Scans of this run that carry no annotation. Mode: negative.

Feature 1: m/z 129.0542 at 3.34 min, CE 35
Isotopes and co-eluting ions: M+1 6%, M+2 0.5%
129.0542 999
111.0436 334
88.0389 14
85.0644 233
85.0280 45
83.0487 43
59.0122 29
57.0330 28

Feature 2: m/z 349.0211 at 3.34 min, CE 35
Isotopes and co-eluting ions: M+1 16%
349.0200 279
321.0263 116
294.0155 232
293.0319 128
266.0210 109
206.0095 46
190.0142 78
165.0192 999
157.0141 64

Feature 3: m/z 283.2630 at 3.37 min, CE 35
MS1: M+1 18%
283.2629 999
256.0365 32
239.2009 8
229.0267 5
190.0142 8
87.0070 6

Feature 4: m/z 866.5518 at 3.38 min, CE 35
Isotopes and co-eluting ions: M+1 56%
327.2317 102
283.2416 62
255.2318 999
179.0099 42
152.9942 105
124.9994 173
78.9575 137

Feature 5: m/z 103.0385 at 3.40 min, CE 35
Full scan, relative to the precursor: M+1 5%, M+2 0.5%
103.0385 999
101.0228 18
85.0279 22
73.0280 19
59.0124 26
57.0331 250

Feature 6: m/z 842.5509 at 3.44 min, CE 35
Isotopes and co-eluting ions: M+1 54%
317.2473 40
303.2317 506
279.2317 141
259.2420 48
255.2318 999
179.0099 51
165.0907 44
152.9941 120
124.9994 247
78.9575 153

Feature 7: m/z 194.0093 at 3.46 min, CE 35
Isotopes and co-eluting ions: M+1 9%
194.0094 715
102.0082 448
65.9971 999

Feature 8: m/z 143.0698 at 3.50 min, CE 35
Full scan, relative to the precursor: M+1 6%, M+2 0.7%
143.0698 795
125.0593 325
99.0800 64
97.0644 379
87.0072 999

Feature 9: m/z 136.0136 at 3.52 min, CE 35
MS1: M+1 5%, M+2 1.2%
136.0137 371
109.9404 229
109.0028 155
65.9970 999
65.0130 890

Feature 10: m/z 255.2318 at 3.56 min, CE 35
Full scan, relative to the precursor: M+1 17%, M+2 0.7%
255.2318 999
211.1326 8
87.0070 9

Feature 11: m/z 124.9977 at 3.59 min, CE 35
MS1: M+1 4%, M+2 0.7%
124.9978 999
120.9901 6
119.0092 6
81.0078 9
70.0739 7

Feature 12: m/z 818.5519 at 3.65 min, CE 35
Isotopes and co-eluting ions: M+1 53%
279.2316 999
255.2318 786
179.0100 57
163.0151 53
152.9942 89
124.9994 359
78.9575 164

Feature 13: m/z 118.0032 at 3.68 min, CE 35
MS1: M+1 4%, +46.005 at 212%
118.0032 999
116.0012 7
74.0312 8
65.9971 61
59.0125 8

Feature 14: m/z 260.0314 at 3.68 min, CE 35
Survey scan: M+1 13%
217.0255 397
206.0092 45
190.0144 999

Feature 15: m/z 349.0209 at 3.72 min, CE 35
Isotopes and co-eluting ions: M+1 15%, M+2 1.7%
349.0199 279
321.0262 127
294.0154 229
293.0318 129
266.0210 115
206.0094 45
190.0142 84
165.0192 999
157.0140 62

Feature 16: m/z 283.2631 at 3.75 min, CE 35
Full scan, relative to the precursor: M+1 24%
283.2629 999
256.0368 31
229.0263 5
190.0147 7

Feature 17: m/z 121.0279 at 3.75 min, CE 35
121.0281 999
94.0281 39
93.0330 47
71.0317 25
65.9970 548

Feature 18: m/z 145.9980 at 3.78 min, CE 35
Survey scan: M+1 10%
145.9981 419
102.0083 90
65.9970 999
59.0124 51

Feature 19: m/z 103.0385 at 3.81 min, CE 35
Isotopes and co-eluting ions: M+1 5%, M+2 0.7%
103.0385 345
59.0124 999

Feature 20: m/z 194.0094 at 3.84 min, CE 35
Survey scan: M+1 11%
194.0094 670
102.0083 451
65.9970 999

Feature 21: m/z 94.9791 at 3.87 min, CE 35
94.9791 713
76.9685 999

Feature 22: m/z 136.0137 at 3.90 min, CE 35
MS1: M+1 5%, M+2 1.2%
136.0137 478
109.9404 190
109.0027 123
93.0079 57
65.9970 999
65.0131 875

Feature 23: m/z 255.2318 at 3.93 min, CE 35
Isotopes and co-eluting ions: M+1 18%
255.2319 999
211.1328 11
134.0453 6
87.0070 6
78.9575 9

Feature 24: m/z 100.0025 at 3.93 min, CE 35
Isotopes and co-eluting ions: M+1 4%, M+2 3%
100.0025 282
72.9916 999

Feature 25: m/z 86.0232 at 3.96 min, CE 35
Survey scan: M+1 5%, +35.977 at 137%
86.0232 999
59.0123 18

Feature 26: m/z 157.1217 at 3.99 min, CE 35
157.1219 972
130.0031 249
113.0592 207
102.0082 999
83.0123 122
59.0124 46

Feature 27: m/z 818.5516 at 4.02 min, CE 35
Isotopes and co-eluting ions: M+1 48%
279.2316 999
255.2318 768
221.1534 41
179.0100 58
163.0152 53
152.9942 82
124.9994 351
78.9575 157

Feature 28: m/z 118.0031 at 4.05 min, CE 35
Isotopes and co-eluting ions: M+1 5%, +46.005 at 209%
118.0032 999
74.0311 8
65.9970 82

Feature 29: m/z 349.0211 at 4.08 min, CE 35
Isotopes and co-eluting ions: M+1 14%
349.0201 283
321.0263 115
294.0156 228
293.0319 124
266.0210 110
206.0095 43
190.0143 84
165.0192 999
157.0141 65

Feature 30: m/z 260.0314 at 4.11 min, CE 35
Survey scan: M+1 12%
217.0255 392
190.0144 999

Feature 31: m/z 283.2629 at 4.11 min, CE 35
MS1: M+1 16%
283.2629 999
256.0367 36
239.2002 7
229.0258 5
190.0146 8

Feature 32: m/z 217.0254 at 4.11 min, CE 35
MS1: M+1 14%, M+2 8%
217.0255 243
190.0144 999

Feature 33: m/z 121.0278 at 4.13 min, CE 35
121.0280 999
94.0286 51
93.0330 42
65.9970 567
59.0123 37

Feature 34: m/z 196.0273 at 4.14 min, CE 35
196.0270 999
169.9981 19
169.0141 152
168.0300 41
156.0062 34
152.0007 230
141.0191 38
140.0114 15
126.0082 50
124.0059 312
114.0080 15
106.9792 57
102.0082 99
88.0388 16
80.9635 36
79.9556 52
67.0004 13
65.9970 41
65.0131 28

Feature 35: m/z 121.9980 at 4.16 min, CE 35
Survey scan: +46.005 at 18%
121.9982 999
95.0235 58
95.0120 70
94.9793 823
94.0285 532
81.0442 48
80.9634 38
79.9558 833
79.0287 75
67.0003 104
66.0333 78
65.9969 179
65.0130 48

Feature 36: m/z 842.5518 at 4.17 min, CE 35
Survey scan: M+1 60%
303.2317 498
279.2317 107
259.2415 41
255.2318 999
165.0906 43
152.9941 109
124.9994 229
78.9575 166

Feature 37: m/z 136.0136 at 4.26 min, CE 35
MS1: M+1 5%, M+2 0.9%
136.0137 473
109.9405 187
109.0027 148
93.0079 61
65.9970 999
65.0130 868

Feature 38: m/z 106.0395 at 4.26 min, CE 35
106.0395 999
89.0228 65
78.9842 19
65.9970 17
65.0130 156
64.0178 80
64.0053 14
63.9607 14
62.0199 14
61.0164 16

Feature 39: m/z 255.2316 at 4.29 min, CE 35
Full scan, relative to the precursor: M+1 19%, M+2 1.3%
255.2318 999
211.1330 11
87.0071 8
78.9575 8

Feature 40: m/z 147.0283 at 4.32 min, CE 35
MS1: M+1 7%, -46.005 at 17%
147.0283 502
129.0178 327
121.0029 84
117.0178 50
111.0071 136
101.0230 130
99.0072 263
89.0229 172
87.0073 69
85.0279 126
83.0123 117
75.0072 334
72.9916 85
71.0123 203
67.0002 41
65.9970 58
59.0124 999
57.0331 95

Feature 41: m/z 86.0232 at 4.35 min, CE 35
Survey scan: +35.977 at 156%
86.0232 999
73.9276 8
59.0125 23
54.9244 7

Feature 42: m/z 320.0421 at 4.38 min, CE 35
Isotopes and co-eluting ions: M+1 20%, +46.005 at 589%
320.0425 999
304.0236 86
293.0321 229
293.0066 12
279.0293 24
266.0211 45
255.0282 13
241.0261 9
222.0047 19
190.0144 118
180.0173 13
165.0193 222
141.0193 14
87.0069 9

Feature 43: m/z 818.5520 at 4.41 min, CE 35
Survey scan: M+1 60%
279.2316 999
255.2318 775
179.0099 57
163.0151 49
152.9942 87
124.9994 351
78.9575 171

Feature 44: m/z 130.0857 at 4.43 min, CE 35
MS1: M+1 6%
130.0858 999
84.0804 6
82.0647 6

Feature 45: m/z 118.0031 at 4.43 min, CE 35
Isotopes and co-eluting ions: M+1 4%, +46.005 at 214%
118.0032 999
84.9094 6
65.9971 74
59.0122 7

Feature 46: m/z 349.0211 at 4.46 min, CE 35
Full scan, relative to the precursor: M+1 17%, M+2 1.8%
349.0200 284
321.0265 113
294.0155 233
293.0321 120
266.0210 122
206.0096 50
190.0143 96
165.0193 999
157.0143 62

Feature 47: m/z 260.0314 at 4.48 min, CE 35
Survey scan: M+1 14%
217.0255 390
190.0144 999

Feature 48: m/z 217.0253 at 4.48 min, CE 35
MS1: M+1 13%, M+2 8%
217.0255 257
190.0143 999

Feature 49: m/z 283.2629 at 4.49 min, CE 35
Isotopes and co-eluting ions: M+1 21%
283.2630 999
256.0369 31
239.2008 7
229.0262 7
190.0136 9
166.0530 24

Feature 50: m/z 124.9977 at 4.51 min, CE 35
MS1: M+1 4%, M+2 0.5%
124.9977 999
102.1302 6
81.0078 12

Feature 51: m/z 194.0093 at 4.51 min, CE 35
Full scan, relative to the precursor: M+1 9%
194.0094 693
102.0083 430
65.9971 999

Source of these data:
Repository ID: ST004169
